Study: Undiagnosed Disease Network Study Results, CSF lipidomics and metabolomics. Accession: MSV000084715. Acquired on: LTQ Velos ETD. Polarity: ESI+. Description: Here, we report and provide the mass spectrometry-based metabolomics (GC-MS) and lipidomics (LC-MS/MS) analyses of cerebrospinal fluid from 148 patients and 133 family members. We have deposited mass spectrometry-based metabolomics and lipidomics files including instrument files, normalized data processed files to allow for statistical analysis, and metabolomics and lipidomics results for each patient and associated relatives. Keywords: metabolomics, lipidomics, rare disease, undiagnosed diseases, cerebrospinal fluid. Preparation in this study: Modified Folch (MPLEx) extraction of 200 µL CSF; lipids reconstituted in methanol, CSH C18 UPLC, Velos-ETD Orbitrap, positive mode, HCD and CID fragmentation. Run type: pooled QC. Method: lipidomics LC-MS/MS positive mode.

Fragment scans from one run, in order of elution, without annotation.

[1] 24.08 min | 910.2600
mz <- c(431.0888, 361.0284, 360.0296, 359.0306, 358.0713, 357.0692, 356.0711, 355.0709, 344.0168, 343.0164, 342.0205, 341.0187, 301.0609, 300.0623, 299.0631, 286.0123, 285.0095, 283.0490, 282.0531, 281.0521, 239.0962, 227.0403, 225.0444, 223.0818, 222.0863, 221.0850, 149.0454, 147.0658)
abundance <- c(29, 58, 29, 42, 34, 78, 56, 70, 24, 67, 35, 58, 31, 24, 35, 20, 25, 34, 27, 41, 36, 24, 54, 42, 29, 100, 80, 24)

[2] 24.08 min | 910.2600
mz <- c(893.4846, 892.8307, 891.8004, 881.8225, 850.7275, 507.1947, 505.2509, 433.0793, 432.1200, 431.1052, 430.1667, 429.0774, 359.1536, 358.0658, 357.0881, 356.0579, 355.0807, 344.0377, 343.0887, 342.0208, 341.0881, 297.1355, 283.1304, 282.1342, 281.1598, 269.0324, 268.0799, 267.0504)
abundance <- c(18, 12, 4, 4, 3, 3, 8, 36, 45, 100, 53, 43, 14, 17, 50, 27, 35, 6, 14, 16, 10, 3, 5, 5, 7, 3, 3, 3)

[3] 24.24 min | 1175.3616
mz <- c(1107.4985, 1098.7570, 1094.7043, 977.8581, 912.2823, 906.8350, 817.9417, 744.7532, 485.5773, 441.2314, 390.3983, 360.9214, 360.8558, 311.1024, 305.8891, 301.2527, 299.0662, 239.0766, 238.0809, 237.0802, 225.0465, 223.0640, 215.7877, 207.0695, 163.0604, 123.0021)
abundance <- c(2, 2, 2, 2, 2, 2, 2, 2, 2, 2, 2, 2, 2, 4, 2, 2, 2, 13, 20, 100, 3, 8, 2, 5, 6, 2)

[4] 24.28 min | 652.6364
mz <- c(643.9697, 635.6562, 634.8441, 617.4587, 616.4725, 608.4452, 606.9340, 594.6423, 593.5906, 592.5876, 579.6068, 578.2548, 576.5470, 567.7657, 565.0020, 510.1365, 502.9490, 499.5357, 492.2776, 481.2581, 445.3338, 444.4871, 441.4477, 420.3024, 395.6977, 326.3879, 311.3064, 297.3565)
abundance <- c(22, 79, 68, 19, 22, 15, 27, 29, 18, 19, 21, 16, 11, 10, 18, 15, 17, 15, 10, 17, 24, 16, 11, 12, 26, 10, 85, 100)

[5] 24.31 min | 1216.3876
mz <- c(1214.8718, 1214.0232, 1198.1265, 1184.9087, 1180.8549, 1176.8782, 1175.3657, 1169.5879, 1158.0969, 1142.2068, 1131.0598, 1125.6927, 1115.4890, 1104.6919, 1099.2074, 1090.7593, 1089.0428, 1073.4442, 1061.9624, 991.7896, 981.4426, 959.9588, 853.8015, 799.5586, 785.3466, 699.4364, 570.1963, 565.4160)
abundance <- c(22, 95, 100, 31, 16, 31, 28, 24, 51, 47, 37, 40, 12, 41, 43, 21, 38, 36, 18, 50, 35, 23, 30, 22, 24, 27, 17, 18)

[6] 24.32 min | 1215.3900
mz <- c(1208.8871, 1197.9227, 1197.1003, 1176.8988, 1157.8361, 1155.7465, 1141.1321, 1131.9489, 1131.1456, 1130.1968, 1113.3975, 1089.2850, 1085.7087, 1066.9847, 997.0351, 993.7345, 978.6844, 931.7282, 894.9422, 865.8369, 862.9218, 858.1660, 852.6646, 829.6376, 815.7103, 657.4731, 619.7011, 341.3166)
abundance <- c(61, 45, 54, 26, 46, 100, 37, 15, 39, 62, 25, 27, 27, 71, 47, 58, 21, 25, 22, 53, 38, 24, 51, 33, 37, 15, 31, 22)

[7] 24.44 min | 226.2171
mz <- c(209.1392, 208.1166, 198.0628, 180.2061, 169.0832, 167.1585, 166.1186, 155.1253, 154.1578, 150.1945, 144.0921, 142.1004, 141.1633, 140.1686, 127.0704, 126.1051, 123.1246, 100.1096, 86.0922)
abundance <- c(10, 27, 2, 3, 11, 72, 95, 3, 2, 18, 3, 2, 46, 6, 3, 3, 19, 100, 88)

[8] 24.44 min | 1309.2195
mz <- c(1293.7441, 1293.0063, 1291.2217, 1277.1113, 1276.4884, 1275.4111, 1274.6306, 1272.4082, 1202.9708, 1190.0227, 1189.0825, 1188.1919, 1187.1404, 1160.7529, 1123.8828, 1115.0193, 1114.1067, 1113.2352, 1100.9939, 1100.0483, 1055.7633, 1027.0682, 1025.2510, 953.0579)
abundance <- c(1, 67, 1, 100, 28, 2, 2, 1, 8, 1, 44, 11, 2, 1, 2, 8, 3, 1, 6, 1, 1, 2, 2, 1)

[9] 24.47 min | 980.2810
mz <- c(475.0063, 429.0909, 418.9974, 416.0399, 415.0391, 400.9866, 360.0310, 359.0305, 356.0724, 355.0718, 344.9782, 342.0201, 341.0196, 326.9678, 300.0637, 299.0633, 285.0112, 282.0530, 281.0527, 267.0004, 239.0963, 225.0442, 222.0858, 221.0856, 207.0335, 167.0562, 149.0457, 147.0665)
abundance <- c(8, 20, 6, 7, 42, 17, 10, 70, 12, 80, 19, 13, 89, 13, 8, 74, 34, 11, 100, 17, 29, 58, 7, 93, 17, 11, 79, 19)

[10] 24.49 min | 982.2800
mz <- c(417.0365, 416.0392, 415.0385, 361.0277, 360.0306, 359.0303, 357.0694, 356.0721, 355.0715, 344.9774, 343.0173, 342.0198, 341.0193, 301.0607, 300.0633, 299.0630, 285.0110, 283.0499, 282.0529, 281.0525, 267.0002, 239.0961, 225.0440, 222.0860, 221.0853, 207.0334, 149.0456, 147.0663)
abundance <- c(20, 17, 30, 27, 24, 59, 30, 28, 69, 16, 34, 32, 73, 20, 23, 70, 35, 27, 30, 97, 16, 31, 61, 21, 100, 18, 86, 23)

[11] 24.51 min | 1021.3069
mz <- c(1019.8000, 1003.7938, 1003.1158, 990.1321, 986.0645, 962.6385, 961.7980, 960.7656, 936.7673, 927.4940, 914.1302, 906.0013, 890.8720, 879.1365, 781.7463, 764.9471, 720.1614, 715.6071, 714.4167, 712.3837, 710.7254, 653.4443, 650.9926, 599.3849, 492.7778, 435.1947, 432.7007, 334.3055)
abundance <- c(27, 60, 79, 31, 99, 78, 100, 54, 36, 34, 27, 54, 65, 73, 34, 37, 33, 43, 57, 34, 51, 38, 26, 33, 40, 44, 50, 26)

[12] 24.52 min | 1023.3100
mz <- c(1005.3141, 994.0105, 991.8232, 990.8710, 988.7576, 987.7634, 986.9121, 985.8390, 964.8901, 964.1025, 963.0634, 958.4547, 909.7827, 896.6586, 893.5918, 861.6874, 839.9622, 826.6615, 821.8430, 819.8084, 716.6798, 673.7195, 667.8340, 633.3955, 557.5143, 471.3318, 368.3501, 367.1812)
abundance <- c(36, 100, 11, 35, 19, 16, 25, 21, 21, 72, 21, 12, 22, 19, 19, 14, 30, 26, 38, 35, 26, 12, 14, 13, 13, 15, 17, 21)

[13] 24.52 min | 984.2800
mz <- c(417.0369, 361.0276, 360.0300, 359.0312, 357.0687, 356.0719, 355.0708, 344.0166, 343.0168, 342.0195, 341.0192, 301.0596, 300.0629, 299.0627, 285.0102, 283.0495, 282.0532, 281.0521, 239.0956, 227.0398, 226.0441, 225.0437, 223.0813, 222.0854, 221.0851, 151.0423, 149.0455, 147.0661)
abundance <- c(38, 50, 24, 43, 54, 32, 59, 18, 56, 41, 58, 41, 37, 55, 25, 51, 39, 71, 26, 23, 21, 52, 37, 41, 87, 21, 100, 27)

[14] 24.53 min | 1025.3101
mz <- c(1008.7149, 1007.9364, 1006.8800, 995.8633, 993.7181, 989.8012, 988.0147, 986.8313, 968.1939, 965.9045, 965.1313, 964.4226, 963.3426, 943.6182, 940.9667, 937.9181, 935.8378, 935.0172, 922.0853, 865.0106, 848.3061, 797.7886, 772.3474, 759.8155, 686.9359, 607.4670, 578.0891, 506.9399)
abundance <- c(17, 44, 60, 33, 20, 100, 23, 23, 33, 40, 26, 48, 19, 38, 40, 33, 42, 23, 20, 21, 22, 25, 30, 33, 16, 17, 29, 24)

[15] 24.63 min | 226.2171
mz <- c(209.2434, 208.1348, 185.0793, 184.1587, 169.1875, 168.2061, 167.1797, 166.0519, 127.1387, 126.1266, 69.0612)
abundance <- c(15, 25, 3, 9, 12, 27, 95, 100, 6, 3, 7)

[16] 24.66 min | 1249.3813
mz <- c(1056.9415, 1009.5166, 984.6365, 775.7394, 751.5784, 715.4226, 715.3427, 671.8824, 576.7753, 468.0221, 436.8168, 408.1682, 368.1920, 311.0969, 301.2037, 239.0767, 238.0797, 237.0803, 223.0640, 216.2652, 207.0725, 109.8772, 97.0783, 96.9099, 94.8792)
abundance <- c(5, 5, 5, 5, 5, 4, 5, 6, 5, 6, 5, 5, 5, 7, 5, 12, 20, 100, 10, 4, 8, 4, 4, 6, 4)

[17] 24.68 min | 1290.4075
mz <- c(1271.0406, 1260.4448, 1256.1089, 1253.6061, 1239.0540, 1231.9612, 1229.0310, 1206.2029, 1163.0255, 1161.6295, 1148.2435, 1141.1000, 1047.8129, 1008.7658, 966.2612, 927.3228, 890.3601, 631.2581)
abundance <- c(100, 38, 47, 8, 36, 36, 16, 61, 28, 34, 14, 41, 30, 6, 14, 23, 25, 32)

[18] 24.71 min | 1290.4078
mz <- c(1273.3643, 1272.4088, 1271.7896, 1257.7811, 1251.2777, 1250.0574, 1243.1135, 1238.2020, 1231.2704, 1227.1530, 1203.1918, 1187.6173, 1179.8203, 1176.6327, 1124.9231, 1095.9077, 1075.4510, 1062.1189, 1055.6038, 1005.8414, 970.2615, 887.5871, 812.1124, 796.8282, 735.6508, 720.4048, 673.6909, 593.6038)
abundance <- c(24, 29, 40, 21, 19, 44, 16, 44, 36, 44, 19, 22, 31, 100, 21, 22, 30, 19, 30, 16, 25, 31, 25, 55, 27, 43, 32, 44)

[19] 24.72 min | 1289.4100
mz <- c(1271.9056, 1271.2017, 1261.2186, 1253.1261, 1247.1791, 1242.1819, 1239.0897, 1235.3606, 1230.5715, 1229.8812, 1220.1943, 1211.5255, 1203.9417, 1200.7063, 1198.0281, 1169.2322, 1159.3115, 1146.3171, 1090.0674, 975.6995, 947.9301, 880.9655, 845.0894, 822.2686, 738.8000, 725.4159, 543.4904, 479.4724)
abundance <- c(55, 51, 14, 44, 15, 35, 42, 20, 27, 100, 25, 31, 32, 16, 15, 22, 15, 13, 23, 19, 17, 17, 17, 19, 19, 31, 19, 21)

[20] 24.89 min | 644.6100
mz <- c(581.0197, 578.8966, 543.5402, 523.3079, 268.2718, 267.2681, 262.2540, 252.0318, 233.1900, 219.2299, 207.8507, 177.1119, 162.8267, 133.0864, 115.1523, 109.1013, 95.0857)
abundance <- c(38, 55, 47, 34, 50, 45, 74, 37, 36, 40, 41, 43, 35, 66, 33, 82, 100)

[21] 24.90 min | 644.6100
mz <- c(627.4785, 626.5510, 609.6044, 587.4306, 586.6661, 584.3788, 560.2778, 557.4139, 525.9893, 459.3182, 343.3587, 342.2767, 341.3601, 311.3390, 309.2325, 267.3114, 262.1286)
abundance <- c(100, 20, 35, 6, 6, 6, 5, 5, 5, 16, 18, 15, 15, 5, 4, 7, 4)

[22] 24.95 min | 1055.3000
mz <- c(1038.1031, 1036.5981, 799.4058, 578.1017, 577.1855, 504.1362, 503.0939, 430.0541, 429.1038, 416.1182, 415.0779, 358.9448, 356.0568, 355.0535, 341.9575, 341.0305, 324.9557, 300.0317, 299.0055, 295.1584, 285.0317, 282.0138, 281.0234, 268.9671, 268.0276, 267.0626, 265.1613, 251.0527)
abundance <- c(30, 4, 3, 9, 10, 29, 41, 34, 48, 3, 6, 4, 50, 100, 9, 12, 5, 4, 10, 4, 5, 15, 39, 3, 3, 13, 3, 2)

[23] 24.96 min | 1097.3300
mz <- c(1079.7903, 1078.3011, 1074.9966, 1059.7678, 1012.8612, 1012.1924, 993.5250, 910.9929, 813.5907, 789.7495, 760.0338, 756.5798, 742.4621, 635.5275, 608.5398, 543.4065, 503.1163, 355.0786, 311.2774)
abundance <- c(23, 18, 100, 10, 5, 40, 16, 7, 14, 14, 7, 11, 12, 15, 6, 21, 17, 4, 10)

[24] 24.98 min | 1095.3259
mz <- c(1078.3051, 1077.0177, 1076.1772, 1075.1606, 1067.7611, 1064.4983, 1060.6855, 1043.0154, 1038.1503, 1037.0212, 1035.7324, 1034.3812, 1020.0520, 1014.1840, 1011.2771, 946.7938, 925.9428, 758.8528, 311.3824)
abundance <- c(92, 66, 44, 16, 23, 48, 59, 100, 50, 56, 76, 14, 41, 73, 49, 39, 32, 100, 20)

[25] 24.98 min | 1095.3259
mz <- c(1077.4948, 1076.1863, 1074.9639, 1061.7129, 1060.6978, 1056.3943, 1051.1665, 1046.9672, 1037.7877, 1036.9052, 1035.8271, 1034.5813, 1032.3013, 1013.6284, 1011.0080, 1007.0636, 997.0096, 945.3084, 897.5834, 885.5889, 878.5777, 861.5622, 826.6475, 769.5156, 755.4276, 645.4847, 307.3319, 275.0995)
abundance <- c(40, 76, 10, 18, 7, 42, 26, 18, 16, 11, 100, 10, 18, 5, 21, 16, 5, 17, 19, 8, 81, 19, 5, 15, 53, 43, 8, 19)

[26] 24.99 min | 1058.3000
mz <- c(1041.1216, 507.2169, 506.1841, 505.0671, 504.0588, 503.1328, 433.1701, 432.1430, 431.0863, 430.0618, 429.1512, 417.1014, 359.1445, 358.1935, 357.0724, 356.1146, 355.0975, 344.0519, 343.0618, 342.0480, 341.1168, 301.0561, 299.1290, 283.0622, 282.1180, 281.0895, 269.0509, 267.0272)
abundance <- c(72, 14, 24, 43, 23, 24, 14, 19, 60, 28, 27, 9, 19, 43, 100, 72, 97, 12, 15, 14, 9, 9, 11, 34, 41, 38, 15, 17)

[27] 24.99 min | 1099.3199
mz <- c(1094.0658, 1092.5067, 1090.0754, 1083.0219, 1081.9443, 1080.9160, 1076.8683, 1076.0682, 1072.3346, 1063.5939, 1062.7214, 1057.0034, 1041.5608, 1040.7505, 1039.8176, 1039.0679, 1009.1724, 980.6599, 959.4984, 917.7591, 879.5356, 819.3926, 784.9553, 770.8143, 759.4946, 754.4788, 466.2035, 435.3929)
abundance <- c(15, 37, 52, 24, 18, 81, 52, 28, 14, 24, 9, 10, 11, 99, 100, 24, 21, 15, 5, 22, 22, 21, 7, 12, 29, 28, 21, 13)

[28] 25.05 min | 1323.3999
mz <- c(1321.5449, 1081.5631, 1050.1724, 889.0128, 705.5063, 684.1242, 651.9933, 619.9694, 348.2419, 311.0979, 255.2711, 238.0803, 237.0802, 223.0647, 222.2467, 191.1945, 163.0622, 130.1012)
abundance <- c(3, 3, 4, 4, 4, 3, 3, 4, 3, 5, 3, 17, 100, 12, 3, 3, 5, 3)

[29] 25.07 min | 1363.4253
mz <- c(1355.5555, 1347.1360, 1346.0123, 1335.7941, 1333.5476, 1329.9159, 1312.0542, 1305.6218, 1301.8352, 1292.8438, 1288.0884, 1279.5273, 1278.8237, 1268.9946, 1262.3918, 1254.0532, 1236.8060, 1228.9528, 1220.6780, 1219.3313, 1156.2697, 1113.0800, 1007.9572, 1001.0266, 973.9017, 937.9447, 895.3523)
abundance <- c(23, 29, 30, 17, 67, 52, 29, 100, 62, 83, 52, 33, 27, 19, 34, 22, 22, 75, 27, 55, 65, 60, 31, 14, 21, 13, 34)

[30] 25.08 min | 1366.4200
mz <- c(1364.0515, 1349.8488, 1348.4480, 1330.9513, 1326.6163, 1321.7885, 1319.8925, 1317.6458, 1307.2401, 1280.5669, 1250.1130, 1162.4664, 1126.3052, 1035.6012, 818.6659, 815.0162, 757.6733, 593.3904, 503.8180, 445.6899, 281.0107)
abundance <- c(23, 47, 45, 20, 100, 70, 17, 64, 48, 14, 49, 34, 29, 18, 56, 39, 35, 35, 45, 73, 23)
